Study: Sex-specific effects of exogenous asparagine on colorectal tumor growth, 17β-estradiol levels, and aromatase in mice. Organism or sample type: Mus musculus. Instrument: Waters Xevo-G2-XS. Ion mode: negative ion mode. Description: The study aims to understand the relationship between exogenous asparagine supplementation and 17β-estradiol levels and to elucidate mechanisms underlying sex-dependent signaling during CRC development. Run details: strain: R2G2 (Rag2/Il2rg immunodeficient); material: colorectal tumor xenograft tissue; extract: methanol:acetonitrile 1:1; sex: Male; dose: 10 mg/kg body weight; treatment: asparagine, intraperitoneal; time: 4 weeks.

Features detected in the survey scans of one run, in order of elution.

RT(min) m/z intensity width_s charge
4.91 650.867 1.1e3 3 -
4.91 589.921 1.0e3 3 -
4.91 515.909 9.4e2 5 -
4.91 799.887 9.0e2 4 -
4.91 605.941 8.9e2 5 -
4.92 534.882 6.6e3 4 1
4.92 686.810 6.3e3 3 1
4.92 744.849 5.7e3 3 1
4.92 408.909 5.5e3 6 -
4.92 632.859 5.4e3 4 1
4.92 506.886 5.1e3 6 -
4.92 784.785 4.6e3 4 1
4.92 407.985 3.7e3 4 -
4.92 730.835 3.6e3 3 1
4.92 505.963 3.3e3 4 -
4.92 882.761 3.3e3 4 1
4.92 842.828 2.9e3 3 1
4.92 604.862 2.4e3 6 -
4.92 394.893 2.3e3 7 -
4.92 574.815 2.2e3 6 -
4.92 980.739 2.1e3 3 1
4.92 868.746 2.1e3 4 -
4.92 828.809 2.0e3 3 1
4.92 603.939 2.0e3 4 -
4.92 870.741 1.8e3 4 -
4.92 410.906 1.7e3 4 -
4.92 940.804 1.6e3 3 1
4.92 701.912 1.5e3 5 1
4.92 417.936 1.4e3 6 -
4.92 854.734 1.3e3 5 -
4.92 606.863 1.2e3 6 -
4.92 886.753 1.2e3 3 -
4.92 494.867 1.1e3 6 -
4.92 690.804 1.0e3 6 -
4.92 409.984 1.0e3 5 -
4.92 788.763 1.0e3 3 -
4.92 741.850 9.5e2 5 -
4.92 454.919 9.2e2 5 -
4.92 952.706 9.2e2 4 1
4.92 799.897 9.1e2 3 -
4.92 1064.701 8.9e2 3 -
4.92 588.831 4.7e3 5 -
4.92 256.963 4.1e3 3 -
4.92 590.839 3.2e3 6 -
4.92 770.770 3.0e3 5 1
4.92 508.884 1.9e3 6 -
4.92 658.776 1.9e3 5 -
4.92 716.818 1.7e3 3 -
4.92 966.722 1.5e3 4 1
4.92 424.888 1.4e3 4 -
4.92 1078.713 1.2e3 4 1
4.92 984.718 1.1e3 3 -
4.92 814.794 1.1e3 3 1
4.92 788.777 1.1e3 5 -
4.92 454.915 1.1e3 3 -
4.92 356.943 9.9e2 5 -
4.92 1066.701 9.8e2 4 1
4.92 552.892 9.7e2 4 -
4.92 522.863 9.6e2 4 -
4.92 856.727 9.3e2 5 -
4.92 748.848 8.8e2 3 1
4.93 240.950 9.0e3 5 1
4.93 324.912 8.8e3 4 1
4.93 128.958 5.3e3 5 -
4.93 422.887 5.0e3 4 -
4.93 520.864 2.8e3 4 -
4.93 226.934 2.8e3 4 -
4.93 618.842 2.7e3 4 -
4.93 756.756 1.5e3 5 1
4.93 576.818 1.5e3 6 -
4.93 478.854 1.1e3 8 -
4.93 742.740 9.5e2 5 -
4.93 660.777 8.8e2 6 -
4.93 310.931 3.4e3 6 -
4.93 672.793 3.3e3 5 -
4.93 221.983 2.5e3 5 -
4.94 492.871 2.8e3 7 -
4.94 255.969 1.8e3 5 -
4.95 296.917 1.4e3 8 -
4.95 380.877 1.2e3 8 -
4.95 560.800 1.1e3 6 -
4.95 255.229 1.1e3 4 -
4.96 490.855 1.2e3 8 -
4.97 392.878 1.5e3 11 -
4.97 294.902 1.1e3 12 -
4.99 345.251 1.2e3 4 1
5.01 331.232 1.1e3 5 1
5.03 248.971 3.5e3 20 -
5.04 217.002 2.0e3 4 -
5.07 255.229 1.2e3 6 1
5.08 281.247 9.0e2 15 -
5.19 236.858 1.7e3 15 -
5.19 255.229 1.3e3 8 -
5.21 228.170 1.7e3 6 -
5.30 135.028 4.3e3 6 -
5.32 255.232 1.1e3 2 -
5.33 217.002 1.4e3 2 -
5.35 255.229 1.0e3 6 1
5.35 310.931 9.0e2 2 -
5.36 270.939 1.3e3 3 -
5.37 442.990 9.6e2 7 -
5.38 450.978 4.1e3 7 -
5.38 524.993 1.1e3 6 -
5.38 316.982 8.9e2 5 -
5.39 614.981 5.6e3 5 -
5.39 396.970 5.3e3 6 1
5.39 314.967 3.6e3 7 -
5.39 680.956 3.3e3 4 1
5.39 672.965 1.9e3 4 -
5.39 464.957 1.1e3 6 -
5.39 754.973 1.1e3 3 -
5.39 712.957 9.6e2 5 -
5.39 330.998 4.2e3 6 -
5.39 619.018 4.0e3 3 1
5.39 696.984 3.5e3 4 -
5.39 358.992 3.3e3 4 1
5.39 820.997 2.8e3 3 1
5.39 701.019 2.2e3 3 1
5.39 181.007 2.1e3 8 -
5.39 440.998 1.9e3 4 -
5.39 682.968 1.9e3 5 1
5.39 628.962 1.8e3 4 -
5.39 522.997 1.8e3 3 -
5.39 402.998 1.4e3 5 -
5.39 710.966 1.4e3 4 -
5.39 926.966 1.3e3 4 -
5.39 902.996 1.3e3 3 1
5.39 797.039 1.2e3 3 1
5.39 605.005 1.2e3 2 -
5.39 567.003 1.1e3 4 -
5.39 584.937 1.1e3 6 -
5.39 217.002 9.6e2 3 -
5.39 888.983 9.5e2 3 -
5.40 509.020 8.8e3 4 1
5.40 633.033 8.7e3 3 1
5.40 537.014 7.7e3 3 1
5.40 560.976 6.8e3 5 1
5.40 642.979 5.8e3 3 1
5.40 738.998 5.4e3 3 1
5.40 532.980 4.9e3 6 -
5.40 276.989 3.9e3 3 -
5.40 413.000 3.9e3 5 1
5.40 495.002 3.6e3 5 1
5.40 715.036 3.3e3 3 1
5.40 724.979 3.2e3 3 1
5.40 224.020 3.1e3 5 -
5.40 591.019 2.7e3 3 -
5.40 600.966 2.7e3 5 -
5.40 778.987 2.0e3 4 1
5.40 546.959 1.9e3 5 1
5.40 844.960 1.7e3 3 1
5.40 485.000 1.4e3 5 -
5.40 884.950 1.1e3 4 -
5.40 720.948 9.8e2 4 -
5.40 599.957 9.5e2 4 -
5.40 860.987 9.4e2 3 -
5.40 398.984 9.0e2 5 -
5.40 263.011 8.5e3 6 -
5.40 762.959 2.3e3 4 1
5.40 806.983 1.7e3 3 1
5.40 666.938 1.6e3 5 1
5.40 748.941 1.2e3 4 1
5.40 764.973 1.2e3 4 -
5.40 668.971 1.2e3 2 -
5.40 802.950 1.1e3 4 -
5.40 830.946 9.9e2 4 1
5.40 615.992 9.4e2 3 -
5.40 786.921 9.2e2 4 1
5.40 382.955 9.1e2 7 -
5.41 478.973 4.6e3 5 1
5.41 194.986 1.2e3 3 -
5.41 615.984 1.1e3 5 -
5.41 128.003 1.0e3 6 -
5.41 630.954 9.8e2 6 -
5.41 248.994 2.3e3 6 -
5.41 518.964 2.1e3 7 -
5.41 99.005 1.4e3 8 -
5.41 112.984 1.2e3 6 -
5.42 598.950 2.6e3 5 -
5.42 232.964 2.7e3 8 -
5.42 329.986 1.0e3 6 -
5.43 368.974 4.0e3 8 1
5.43 516.952 1.9e3 5 -
5.43 436.960 1.3e3 3 -
5.43 638.943 1.2e3 6 -
5.43 272.955 1.0e3 8 -
5.43 548.954 9.0e2 6 -
5.43 434.947 2.1e3 8 -
5.43 354.959 1.2e3 8 -
5.44 286.973 3.8e3 6 -
5.45 352.943 1.9e3 9 -
5.45 556.941 1.0e3 7 -
5.45 204.968 4.4e3 9 -
5.45 392.935 1.1e3 4 -
5.47 270.939 1.8e3 6 -
5.47 94.979 9.2e2 3 -
5.48 310.933 1.2e3 5 -
5.49 358.006 1.0e3 3 -
5.49 334.047 9.1e2 3 -
5.49 170.041 6.5e3 3 -
5.49 162.959 1.3e3 6 -
5.49 276.005 1.2e3 4 -
5.49 358.010 9.1e2 3 -
5.50 199.067 1.4e3 3 -
5.52 234.043 1.7e3 3 -
5.52 316.050 9.0e2 3 -
5.53 198.047 5.3e3 5 -
5.53 156.025 1.5e3 8 -
5.54 518.167 1.7e3 4 -
5.54 351.098 1.3e3 3 1
5.54 436.163 9.9e3 3 1
5.54 88.039 4.5e3 6 1
5.54 187.095 3.4e3 4 1
5.54 305.091 2.7e3 4 -
5.54 589.212 2.7e3 3 1
5.54 458.145 1.7e3 4 1
5.54 676.320 1.2e3 3 1
5.54 605.188 9.4e2 3 -
5.54 414.181 8.9e2 3 -
5.55 152.041 3.8e3 7 1
5.55 299.085 3.5e3 3 -
5.55 365.114 2.1e3 4 1
5.55 545.249 1.5e3 3 1
5.55 261.131 1.3e3 3 -
5.55 387.096 1.2e3 5 -
5.55 698.301 1.1e3 3 1
5.55 241.090 5.8e3 4 1
5.55 452.137 2.0e3 3 1
5.56 112.050 1.4e3 4 -
5.58 327.075 1.3e3 5 -
5.59 514.666 1.1e3 4 2
5.59 281.244 8.9e2 10 -
5.60 258.004 9.8e2 2 -
5.63 248.971 2.7e3 5 -
5.63 135.028 1.6e3 23 -
5.64 146.080 1.9e3 4 -
5.68 255.232 1.0e3 2 1
5.68 118.049 3.0e3 21 -
5.70 255.229 1.0e3 3 -
5.71 195.048 1.9e3 11 1
5.80 165.038 5.1e3 11 1
5.82 255.229 1.4e3 10 -
5.84 173.080 1.7e3 3 1
5.86 248.968 2.5e3 3 -
5.88 121.028 9.6e2 3 -
5.98 743.401 1.3e3 4 -
5.98 227.061 1.2e3 8 -
5.99 127.049 9.0e3 6 -
5.99 109.038 1.1e3 5 -
5.99 248.971 2.6e3 5 -
6.00 313.109 3.5e3 5 -
6.00 128.034 2.8e3 6 -
6.00 167.042 1.5e3 8 -
6.03 255.229 1.2e3 4 -
6.04 104.034 1.5e3 9 -
6.05 101.023 2.2e3 4 -
6.05 99.044 1.1e3 3 -
6.05 272.083 1.0e3 8 -
6.06 161.043 7.6e3 5 1
6.09 255.232 9.5e2 2 -
6.14 255.229 1.1e3 4 -
6.15 446.150 1.6e3 3 -
6.15 460.165 1.1e3 5 1
6.16 221.066 1.9e3 3 -
6.17 248.968 2.4e3 2 -
6.17 171.003 1.8e3 4 -
6.17 256.094 1.1e3 5 -
6.18 316.114 4.1e3 4 1
6.18 302.098 2.2e3 3 -
6.21 248.971 2.5e3 6 -
6.21 383.111 9.9e2 3 -
6.22 298.111 1.3e3 5 -
6.23 325.123 1.7e3 4 1
6.24 284.094 1.3e3 3 -
6.24 359.117 1.1e3 3 1
6.24 239.076 6.3e3 3 -
6.25 225.060 1.9e3 3 -
6.26 161.043 7.4e3 6 1
6.27 487.176 3.5e3 11 -
6.27 221.066 3.1e3 5 1
6.27 135.028 1.5e3 8 -
6.27 446.149 1.3e3 9 1
6.27 472.175 8.9e2 11 1
6.27 683.221 1.8e3 4 1
6.27 242.077 1.3e3 4 -
6.27 99.007 9.9e2 6 -
6.28 341.106 9.0e3 11 1
6.28 387.112 1.3e3 12 1
6.28 516.207 9.6e2 3 1
6.28 459.131 1.4e3 5 -
6.28 281.083 9.8e2 5 -
6.29 131.081 1.8e3 10 -
6.29 522.041 2.9e3 4 1
6.30 316.528 4.3e3 4 2
6.31 656.049 2.1e3 4 1
6.33 556.162 9.4e2 4 1
6.38 248.971 2.7e3 8 -
6.39 170.043 3.5e3 4 1
6.40 611.039 1.6e3 4 1
6.40 144.065 1.4e3 3 -
6.40 305.016 9.3e2 4 2
6.41 257.041 3.5e3 8 -
6.41 253.046 9.7e2 4 -
6.44 324.088 1.4e3 5 -
6.45 255.232 1.0e3 2 -
6.46 147.028 3.1e3 2 -
6.46 129.018 2.6e3 8 -
6.47 488.161 1.2e3 9 1
6.47 353.033 1.6e3 8 -
6.47 387.039 9.8e2 3 1
6.48 114.018 8.5e3 4 -
6.48 365.054 1.0e3 4 1
6.49 168.026 3.7e3 9 -
6.49 88.038 2.9e3 4 -
6.49 102.054 9.0e3 6 1
6.49 156.028 5.4e3 4 -
6.49 343.072 1.6e3 5 1
6.49 387.034 9.8e2 6 -
6.50 315.078 7.8e3 7 1
6.50 331.052 1.1e3 5 -
6.52 337.060 4.7e3 8 -
6.53 375.017 2.0e3 9 1
6.54 293.096 1.8e3 8 -
6.54 784.145 1.9e3 4 1
6.54 528.074 1.6e3 9 -
6.54 261.072 1.1e3 4 -
6.55 550.059 1.0e3 8 1
6.55 359.043 4.2e3 9 1
6.55 241.007 1.0e3 2 -
6.59 633.084 7.5e3 4 1
6.59 316.038 2.9e3 4 2
6.59 655.065 1.5e3 4 1
6.62 301.062 1.5e3 7 -
6.63 132.028 8.1e3 7 -
6.64 345.026 1.2e3 7 -
6.64 323.044 9.2e2 6 -
6.65 306.073 1.0e3 6 1
6.66 255.229 1.1e3 13 1
6.68 135.017 1.1e3 7 -
6.69 634.066 2.5e3 4 1
6.69 306.074 1.3e3 8 -
6.69 316.529 1.1e3 4 -
6.70 134.015 2.8e3 14 -
6.70 382.098 1.7e3 4 -
6.72 304.523 1.5e3 4 -
6.73 610.054 3.9e3 4 1
6.79 248.971 2.7e3 14 -
6.81 210.998 1.3e3 5 -
6.83 323.026 7.2e3 5 1
6.83 672.043 1.7e3 5 -
6.83 650.061 7.0e3 4 1
6.83 255.229 1.1e3 3 -
6.84 324.526 5.4e3 4 2
6.84 538.032 1.4e3 3 1
6.84 386.031 1.3e3 4 1
6.89 248.971 2.3e3 4 -
6.91 255.229 1.2e3 8 -
6.94 194.904 1.3e3 12 -
6.95 495.083 1.2e3 9 1
6.99 304.032 1.1e3 4 -
6.99 154.946 9.8e2 10 -
6.99 609.072 1.7e3 4 -
6.99 154.060 1.3e3 14 -
7.00 255.232 1.1e3 6 -
7.02 156.011 8.8e2 132 -
7.04 429.054 3.8e3 4 -
7.05 173.006 4.0e3 4 -
7.06 129.018 6.4e3 4 -
7.06 111.007 1.4e3 4 -
7.06 85.028 1.3e3 4 -
7.07 168.989 2.1e3 2 -
7.07 274.103 1.2e3 3 -
7.08 649.079 3.5e3 4 1
7.08 266.957 2.4e3 4 -
7.09 324.034 3.1e3 4 2
7.09 266.954 2.5e3 4 -
7.09 216.906 1.3e3 3 -
7.10 174.935 4.7e3 4 -
7.10 540.052 2.1e3 5 1
7.10 252.912 1.3e3 4 -
7.10 196.923 1.5e3 4 -
7.11 662.096 1.5e3 5 1
7.12 726.020 1.6e3 4 1
7.12 564.121 1.5e3 3 -
7.13 747.998 9.3e2 3 1
7.13 704.041 9.4e2 4 1
7.14 565.121 9.7e2 6 -
7.14 393.071 9.0e2 4 -
7.14 326.976 8.3e3 6 -
7.14 563.121 6.0e3 5 -
7.14 302.531 2.3e3 5 2
7.15 481.055 5.9e3 4 2
7.15 628.054 3.2e3 5 1
7.15 963.113 1.1e3 3 1
7.15 963.124 1.1e3 3 1
7.16 322.042 7.5e3 5 1
7.16 210.998 1.2e3 6 -
7.18 229.009 9.8e3 6 1
7.18 138.978 9.1e2 10 -
7.19 158.924 9.6e2 4 -
